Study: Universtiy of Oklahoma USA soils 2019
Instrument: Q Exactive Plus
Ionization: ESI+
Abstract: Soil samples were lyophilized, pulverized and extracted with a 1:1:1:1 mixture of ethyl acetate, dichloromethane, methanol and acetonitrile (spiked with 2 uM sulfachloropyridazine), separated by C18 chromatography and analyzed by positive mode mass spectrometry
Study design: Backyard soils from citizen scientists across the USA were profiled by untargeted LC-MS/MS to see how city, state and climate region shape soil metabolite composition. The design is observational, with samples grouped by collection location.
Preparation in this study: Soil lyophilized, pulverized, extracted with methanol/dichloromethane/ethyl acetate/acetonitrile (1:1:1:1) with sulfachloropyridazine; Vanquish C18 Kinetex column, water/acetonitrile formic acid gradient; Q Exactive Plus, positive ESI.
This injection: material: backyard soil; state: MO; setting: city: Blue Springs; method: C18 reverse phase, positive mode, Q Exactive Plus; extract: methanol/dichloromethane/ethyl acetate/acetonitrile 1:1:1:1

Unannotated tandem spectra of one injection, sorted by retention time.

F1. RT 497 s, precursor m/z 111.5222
mz,intensity
88.0046,100
97.0099,51
89.0024,45
98.0075,26
70.1046,11
70.0659,6

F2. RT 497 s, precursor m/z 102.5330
mz,intensity
56.9655,100
79.0184,29
88.0235,12
70.0131,9

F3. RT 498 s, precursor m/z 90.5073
mz,intensity
72.0814,100
72.1695,8
70.0659,6
76.5866,5

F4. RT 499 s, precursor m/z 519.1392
mz,intensity
299.0612,100
91.0578,52
167.0553,44
73.0473,30
149.0447,25
344.9760,23
283.0305,22
415.0348,22
114.0733,19
266.9981,19
225.0423,12
281.0504,11
239.0942,9
359.0283,4

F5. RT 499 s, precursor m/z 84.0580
mz,intensity
84.0560,100
56.0502,41
57.0535,7
67.0183,4

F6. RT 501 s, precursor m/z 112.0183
mz,intensity
89.0024,100
98.0075,56
112.0181,25
88.0049,7

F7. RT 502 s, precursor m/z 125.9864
mz,intensity
84.9602,100
102.9709,20
125.9865,11

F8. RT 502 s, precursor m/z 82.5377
mz,intensity
56.0502,100
69.7339,86
55.0552,10
72.1630,7
52.8971,7

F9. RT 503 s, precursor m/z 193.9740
mz,intensity
135.0441,100
58.0658,29
107.0493,17
176.0701,5

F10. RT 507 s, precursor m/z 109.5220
mz,intensity
87.0044,100
98.0139,19
69.0453,18
77.9990,13
96.0096,10
74.9981,6
93.0450,6
86.0068,5
72.9377,5

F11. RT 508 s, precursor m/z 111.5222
mz,intensity
88.0046,100
97.0099,63
89.0024,43
98.0076,22
70.0657,7
100.0128,6
78.9995,6

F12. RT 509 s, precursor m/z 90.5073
mz,intensity
72.0813,100
71.7766,8
66.1646,7
65.6179,6
50.8611,5

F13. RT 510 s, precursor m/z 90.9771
mz,intensity
69.5291,100
69.5251,23
75.3397,9
65.0393,9
63.1053,9

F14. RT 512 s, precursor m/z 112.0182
mz,intensity
89.0023,100
98.0076,55
112.0181,38
88.0048,9
70.0657,7

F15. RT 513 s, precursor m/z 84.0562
mz,intensity
84.0560,100
56.0502,34
57.0535,7
77.0948,3

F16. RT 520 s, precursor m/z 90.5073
mz,intensity
72.0813,100
82.5352,5
78.9996,5
69.6068,4

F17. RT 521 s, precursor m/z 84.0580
mz,intensity
84.0560,100
56.0502,44
57.0535,13
71.8987,5

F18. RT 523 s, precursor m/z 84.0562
mz,intensity
84.0560,100
56.0502,40
57.0535,6

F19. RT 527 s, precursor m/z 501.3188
mz,intensity
501.3185,100
163.1114,2
244.1030,2

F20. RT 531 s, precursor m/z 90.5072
mz,intensity
72.0814,100
72.0450,7
70.0656,6
53.0584,5

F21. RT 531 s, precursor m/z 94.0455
mz,intensity
71.0297,100
80.0352,6
69.9176,6

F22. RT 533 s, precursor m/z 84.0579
mz,intensity
84.0560,100
56.0502,40
57.0536,24

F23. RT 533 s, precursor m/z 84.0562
mz,intensity
84.0559,100
56.0502,46
57.0535,20
66.0923,3

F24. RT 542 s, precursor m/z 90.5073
mz,intensity
72.0813,100
72.0451,8
70.0655,7

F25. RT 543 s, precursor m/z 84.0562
mz,intensity
84.0560,100
57.0535,64
56.0502,55

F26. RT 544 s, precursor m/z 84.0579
mz,intensity
84.0560,100
57.0535,52
56.0502,45

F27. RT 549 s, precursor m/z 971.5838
mz,intensity
971.5820,100
938.5855,96
219.1740,42
369.2031,37
301.1769,27
897.5115,18
677.3928,16
734.4337,15
694.3688,13
923.5623,11
443.2401,11
733.4252,10
203.1424,10
413.2287,10

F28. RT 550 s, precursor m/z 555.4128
mz,intensity
555.4125,100
391.2815,60
254.1380,29
236.1273,23
279.1561,7
443.2874,7
190.1226,7
163.1113,5
331.1626,3
162.1276,2

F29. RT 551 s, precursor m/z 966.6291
mz,intensity
259.1686,100
203.1064,25
188.0831,10
219.1741,9
161.0958,5
163.1114,4

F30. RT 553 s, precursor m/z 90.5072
mz,intensity
72.0813,100
72.0450,7

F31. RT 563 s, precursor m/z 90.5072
mz,intensity
72.0813,100
72.0450,9
70.0657,5
59.9098,5

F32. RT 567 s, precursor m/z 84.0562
mz,intensity
57.0535,100
56.0502,55
84.0562,52

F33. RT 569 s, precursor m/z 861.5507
mz,intensity
163.1116,100
107.0494,71
415.1747,38
471.2369,26
83.0496,24
527.3007,23
149.0596,19
147.0803,16
861.5488,12
563.2273,11
219.1737,11
581.2361,9
619.2903,7
675.3530,5

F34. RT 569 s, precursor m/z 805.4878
mz,intensity
163.1116,100
107.0494,70
415.1747,40
527.3010,24
471.2375,23
83.0496,22
149.0596,20
147.0803,17
563.2267,10
205.1221,5
219.1743,4
159.0803,4
619.2890,4

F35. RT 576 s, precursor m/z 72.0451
mz,intensity
55.0550,100
72.0449,59
57.0580,36
55.0186,10
54.0345,7
53.0393,6
56.0503,5

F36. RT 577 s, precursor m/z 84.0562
mz,intensity
57.0535,100
56.0502,54
84.0562,52

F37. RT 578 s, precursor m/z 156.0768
mz,intensity
110.0715,100
69.0453,39
98.0477,28
58.0658,20
139.0743,12
114.0661,11
56.0500,6
98.0967,6
72.0814,5
97.0766,5
59.0611,4

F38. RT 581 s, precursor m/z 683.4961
mz,intensity
519.3654,100
683.4966,65
407.2401,23
308.1496,8
335.2191,8

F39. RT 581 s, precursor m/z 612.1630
mz,intensity
299.0609,100
225.0424,93
355.0692,56
91.0577,44
223.0632,39
285.0088,27
73.0473,22
283.0298,22
297.0818,21
227.0219,19
114.0734,15
266.9982,15
281.0500,12
268.9780,10

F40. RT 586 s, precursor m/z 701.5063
mz,intensity
701.5048,100
459.3187,31
375.1889,17
376.1737,12
302.1717,7
320.1835,4
347.1927,3
460.3031,3
589.3788,3
477.2590,3
348.1797,2
487.3098,2
488.2978,2
319.1260,2

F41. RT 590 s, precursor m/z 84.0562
mz,intensity
57.0535,100
84.0562,55
56.0502,52

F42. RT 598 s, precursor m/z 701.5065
mz,intensity
701.5057,100
375.1895,14
589.3791,10
459.3186,10
376.1725,8
71.0902,7
431.2503,5
460.3041,4
487.3111,3
320.1821,3
173.0525,3
71.0937,3
561.2862,2
488.3051,2

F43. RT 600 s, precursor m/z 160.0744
mz,intensity
120.0557,100
138.0662,56
160.0740,46
133.0634,19
93.0451,17
119.0476,11
119.0605,10
92.0373,5
133.0749,5

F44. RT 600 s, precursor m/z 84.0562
mz,intensity
57.0535,100
84.0563,57
56.0502,53

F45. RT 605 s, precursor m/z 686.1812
mz,intensity
225.0424,100
355.0691,92
299.0609,90
91.0577,75
223.0634,47
73.0474,36
285.0090,35
371.1002,33
283.0298,26
266.9986,25
114.0735,24
227.0218,22
429.0874,20
268.9774,18

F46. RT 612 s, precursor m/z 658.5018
mz,intensity
658.5004,100
546.3768,11
434.2505,11
304.1162,2
477.3160,2
297.2068,2
227.0904,2
322.1256,2
416.2434,1
171.0661,1
153.0908,1
158.9795,1
177.1255,1
220.8447,1

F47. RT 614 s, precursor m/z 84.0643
mz,intensity
57.0535,100
84.0642,73
56.0502,55

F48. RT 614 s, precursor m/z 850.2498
mz,intensity
91.0577,100
355.0692,91
299.0609,53
285.0093,51
73.0473,49
225.0427,44
371.1007,41
114.0736,36
359.0273,31
429.0881,30
167.0554,20
268.9785,20
283.0302,15
223.0643,15

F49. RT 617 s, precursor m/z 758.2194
mz,intensity
91.0577,100
299.0608,99
167.0553,59
73.0474,52
114.0735,46
359.0279,36
225.0420,31
344.9751,28
239.0939,26
283.0304,26
149.0445,25
429.0882,16
285.0092,15
355.0694,15

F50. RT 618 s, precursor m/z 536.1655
mz,intensity
299.0611,100
167.0553,36
91.0578,36
149.0446,18
283.0298,17
415.0367,16
73.0474,16
344.9754,16
281.0503,13
114.0736,12
225.0430,10
266.9982,10
503.1064,8
359.0274,7

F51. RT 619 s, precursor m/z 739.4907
mz,intensity
575.4269,100
308.1490,28
463.3031,25
264.1592,5
188.1434,5
216.1386,5
559.7768,4
265.7928,4
585.3987,4
222.1481,4

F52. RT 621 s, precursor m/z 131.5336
mz,intensity
86.0968,100
105.0449,5
72.0813,4

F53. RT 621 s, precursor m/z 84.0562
mz,intensity
57.0536,100
84.0563,74
56.0502,60
67.0549,5
67.0297,4

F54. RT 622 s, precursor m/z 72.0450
mz,intensity
55.0550,100
72.0449,43
57.0580,43
55.0185,16
56.0502,7
54.0346,4

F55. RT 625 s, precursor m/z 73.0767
mz,intensity
73.0765,100
56.0502,55
71.0616,2

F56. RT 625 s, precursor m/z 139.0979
mz,intensity
139.0978,100
97.0763,37
122.0714,35
56.0503,25
96.0811,19
98.0716,17
98.0478,17
57.0454,14
112.0873,12
122.0965,12
72.0813,12
57.0537,12
81.0451,11
70.0658,11

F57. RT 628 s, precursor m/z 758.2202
mz,intensity
91.0578,100
299.0611,94
73.0473,54
167.0553,45
114.0735,36
225.0426,31
359.0277,28
149.0448,27
429.0878,24
239.0947,24
355.0695,20
344.9758,19
283.0296,18
503.1073,16

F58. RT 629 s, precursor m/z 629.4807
mz,intensity
586.4378,100
418.2498,92
474.3123,85
530.3764,76
250.0626,69
306.1247,63
362.1876,57
57.0706,40
170.0363,18
282.1614,6
226.0978,5
147.1168,4
184.0522,4

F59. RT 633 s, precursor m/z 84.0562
mz,intensity
57.0535,100
84.0562,68
56.0502,50
67.0297,5
67.0548,4

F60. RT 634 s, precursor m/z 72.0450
mz,intensity
55.0549,100
57.0580,42
72.0450,37
55.0186,15
56.0502,7
70.0657,5

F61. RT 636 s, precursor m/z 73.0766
mz,intensity
73.0766,100
56.0502,62

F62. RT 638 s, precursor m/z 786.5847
mz,intensity
786.5822,100
562.3332,35
450.2096,21
432.1985,11
674.4545,11
506.2694,4
225.0107,3
196.9566,3
57.0562,3

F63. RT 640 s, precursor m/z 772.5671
mz,intensity
772.5673,100
391.2812,69
335.2183,59
519.3663,18
267.0854,8
285.0966,7
221.0799,7
279.1546,7
225.1309,5
662.1684,4
64.9321,4

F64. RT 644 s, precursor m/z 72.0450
mz,intensity
55.0549,100
57.0580,41
72.0449,41
55.0186,19
56.0501,7
70.0657,6
53.0393,4

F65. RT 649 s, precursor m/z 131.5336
mz,intensity
86.0968,100

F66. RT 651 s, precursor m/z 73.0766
mz,intensity
73.0765,100
56.0502,68

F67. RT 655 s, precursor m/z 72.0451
mz,intensity
55.0549,100
57.0580,46
72.0449,43
55.0185,21
56.0502,8
70.0657,6
53.0393,5

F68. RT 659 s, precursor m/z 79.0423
mz,intensity
52.0190,100
79.0422,13

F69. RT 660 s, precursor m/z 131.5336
mz,intensity
86.0969,100
69.0703,5
72.0812,5
105.0452,4

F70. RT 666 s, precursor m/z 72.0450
mz,intensity
55.0550,100
72.0450,41
57.0580,37
55.0186,21
56.0502,7
70.0657,5

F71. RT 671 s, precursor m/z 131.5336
mz,intensity
86.0968,100

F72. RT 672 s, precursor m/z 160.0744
mz,intensity
120.0557,100
138.0661,68
160.0741,66
133.0635,40
93.0452,18
119.0606,13
133.0755,8
119.0481,6
66.0345,5
92.0496,5
71.0583,4
118.0399,4
132.0555,4

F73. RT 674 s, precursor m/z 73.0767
mz,intensity
73.0766,100
56.0502,73

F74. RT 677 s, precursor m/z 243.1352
mz,intensity
161.0820,100
202.1084,60
243.1382,43
220.1195,37
120.0556,22
179.0926,8
134.0713,6
175.0977,5
196.7861,4

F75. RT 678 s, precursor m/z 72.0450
mz,intensity
55.0550,100
72.0449,51
57.0580,42
55.0186,25
56.0502,7
70.0658,4
54.0346,4

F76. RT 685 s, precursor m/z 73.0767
mz,intensity
73.0765,100
56.0502,75
70.8542,4

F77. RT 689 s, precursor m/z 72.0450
mz,intensity
55.0550,100
57.0580,44
72.0450,38
55.0186,27
56.0502,8
70.0657,6

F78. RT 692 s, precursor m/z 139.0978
mz,intensity
139.0979,100
122.0715,49
97.0762,38
56.0502,24
98.0718,17
112.0869,17
80.0501,14
70.0658,14
98.0479,12
55.0550,12
72.0814,12
95.0609,12
81.0452,12
57.0454,9

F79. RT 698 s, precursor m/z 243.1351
mz,intensity
161.0820,100
202.1083,77
220.1187,50
243.1354,44
120.0559,21
71.1052,11
179.0922,8
71.1019,7
166.9689,6
134.0712,6
186.0389,5
112.1122,5

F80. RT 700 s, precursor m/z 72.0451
mz,intensity
55.0549,100
57.0580,43
72.0449,40
55.0185,24
56.0502,8
70.0658,6

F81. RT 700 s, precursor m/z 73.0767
mz,intensity
73.0765,100
56.0502,81

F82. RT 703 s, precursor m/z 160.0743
mz,intensity
120.0556,100
160.0740,59
138.0661,58
133.0632,31
93.0451,24
119.0480,19
119.0605,12
133.0758,8
92.0373,7

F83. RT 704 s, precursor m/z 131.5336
mz,intensity
86.0968,100
105.0453,13
91.0298,7
69.0705,5
72.0810,4

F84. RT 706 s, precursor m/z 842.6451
mz,intensity
842.6459,100
618.3954,33
506.2718,31
488.2601,17
730.5243,16
600.3840,9
394.1453,5
376.1389,4
735.7601,3
371.9558,3
107.9214,2

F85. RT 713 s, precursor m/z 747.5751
mz,intensity
747.5722,100
523.3213,13
635.4481,11
411.1988,8
85.0766,3
454.8988,2
166.9526,1
262.1071,1
266.0932,1
298.9698,1

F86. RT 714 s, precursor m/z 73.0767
mz,intensity
73.0765,100
56.0502,84

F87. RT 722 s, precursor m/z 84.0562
mz,intensity
84.0562,100
57.0535,71
56.0502,41

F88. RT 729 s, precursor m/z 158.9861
mz,intensity
117.9597,100
84.9601,85
76.9335,58
128.0193,46
158.9860,25
135.9701,23
151.0352,17
94.9439,16
102.9706,12
125.9862,10
100.0247,9
110.0088,9
55.9351,6
146.0297,5

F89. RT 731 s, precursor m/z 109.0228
mz,intensity
86.0068,100
98.0136,11
77.0016,11
95.0121,11
74.9981,7
70.9423,6
109.0226,6

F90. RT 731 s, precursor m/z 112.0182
mz,intensity
89.0023,100
98.0076,55
79.9971,5
70.9424,5

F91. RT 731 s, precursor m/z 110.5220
mz,intensity
87.0044,100
88.0045,16
77.9992,14
96.0096,9
97.0098,7
72.9376,7
